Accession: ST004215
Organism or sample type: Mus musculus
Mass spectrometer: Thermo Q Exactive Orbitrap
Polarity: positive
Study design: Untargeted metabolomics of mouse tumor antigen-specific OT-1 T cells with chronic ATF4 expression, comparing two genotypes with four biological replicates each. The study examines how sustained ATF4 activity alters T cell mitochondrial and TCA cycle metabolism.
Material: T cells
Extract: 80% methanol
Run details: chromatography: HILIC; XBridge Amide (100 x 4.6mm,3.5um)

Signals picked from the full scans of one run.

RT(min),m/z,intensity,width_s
9.44,104.1356,1.9e4,22
9.47,104.1190,3.3e4,34
9.47,132.1425,2.3e4,72
9.53,105.1040,6.8e4,29
9.53,132.1099,5.2e4,104
9.53,148.1136,4.7e4,31
9.53,180.1591,4.5e4,322
9.53,227.9229,2.7e4,21
9.53,130.1226,1.8e4,16
9.56,208.9818,7.5e4,10
9.56,139.0975,6.0e4,14
9.56,111.0252,1.9e4,14
9.56,163.1115,1.7e4,17
9.59,193.0080,5.1e4,10
9.59,170.0921,5.0e4,14
9.59,380.1478,2.6e4,15
9.59,224.1307,1.7e4,17
9.61,247.1395,1.6e5,12
9.61,132.0593,4.8e4,24
9.61,185.9384,3.5e4,19
9.61,287.1957,2.5e4,12
9.64,214.1909,1.2e5,21
9.64,233.0764,7.1e4,10
9.64,149.9925,4.9e4,22
9.67,349.1167,2.4e5,10
9.67,92.0163,8.3e4,21
9.67,132.0605,7.0e4,10
9.67,263.0869,4.8e4,7
9.67,259.2375,4.4e4,24
9.67,449.3475,3.1e4,32
9.67,110.0230,2.5e4,14
9.67,166.0933,2.5e4,21
9.67,243.8969,2.4e4,21
9.67,174.0870,2.1e4,12
9.67,165.9664,2.0e4,17
9.67,212.1640,1.9e4,26
9.67,153.1383,1.8e4,24
9.67,183.1489,1.6e4,17
9.70,169.9645,8.4e4,19
9.70,146.1588,6.8e4,26
9.70,263.0101,5.2e4,12
9.70,300.9656,4.3e4,14
9.70,273.1803,3.9e4,21
9.70,316.9395,3.2e4,12
9.70,111.0263,3.0e4,10
9.70,278.9839,2.9e4,14
9.70,204.2260,2.8e4,17
9.70,284.9916,2.8e4,7
9.70,146.1727,2.6e4,19
9.70,175.1187,2.2e4,17
9.70,152.1432,2.1e4,26
9.70,98.0599,1.7e4,10
9.73,95.0603,4.7e5,143
9.73,153.9906,9.5e4,17
9.73,104.1106,7.5e4,21
9.73,133.0623,3.4e4,10
9.73,141.1132,2.7e4,19
9.73,169.0605,1.8e4,45
9.76,159.1682,8.8e4,27
9.76,213.2069,5.0e4,17
9.76,301.0220,2.2e4,9
9.76,285.2165,2.2e4,34
9.76,124.0757,2.0e4,43
9.79,170.0323,1.4e5,15
9.79,132.0704,9.0e4,21
9.79,132.0618,8.9e4,12
9.79,322.1058,8.2e4,10
9.79,154.0583,6.9e4,15
9.79,132.1186,6.2e4,32
9.79,176.0291,4.9e4,10
9.79,145.0971,4.7e4,197
9.79,91.0519,4.3e4,19
9.79,134.0185,4.2e4,19
9.79,192.0029,3.4e4,12
9.79,122.0634,3.0e4,97
9.79,170.0211,2.5e4,12
9.79,188.0915,2.2e4,74
9.79,132.1371,2.0e4,15
9.79,216.1224,1.9e4,17
9.79,137.0649,1.8e4,69
9.79,220.1328,1.7e4,9
9.79,152.0815,1.7e4,12
9.79,196.1078,1.7e4,14
9.82,131.0815,2.0e5,19
9.82,198.2087,1.2e5,19
9.82,666.1297,3.9e4,17
9.82,313.2479,3.0e4,14
9.82,159.0762,2.4e4,56
9.82,218.1382,2.0e4,15
9.82,161.1105,1.9e4,41
9.82,257.2330,1.8e4,17
9.82,136.0213,1.7e4,53
9.84,257.1854,4.7e5,17
9.84,282.1190,1.4e5,10
9.84,187.1074,1.1e5,19
9.84,191.1246,7.8e4,12
9.84,132.0869,7.8e4,22
9.84,123.0844,7.6e4,158
9.84,132.0838,7.3e4,26
9.84,175.1074,6.2e4,71
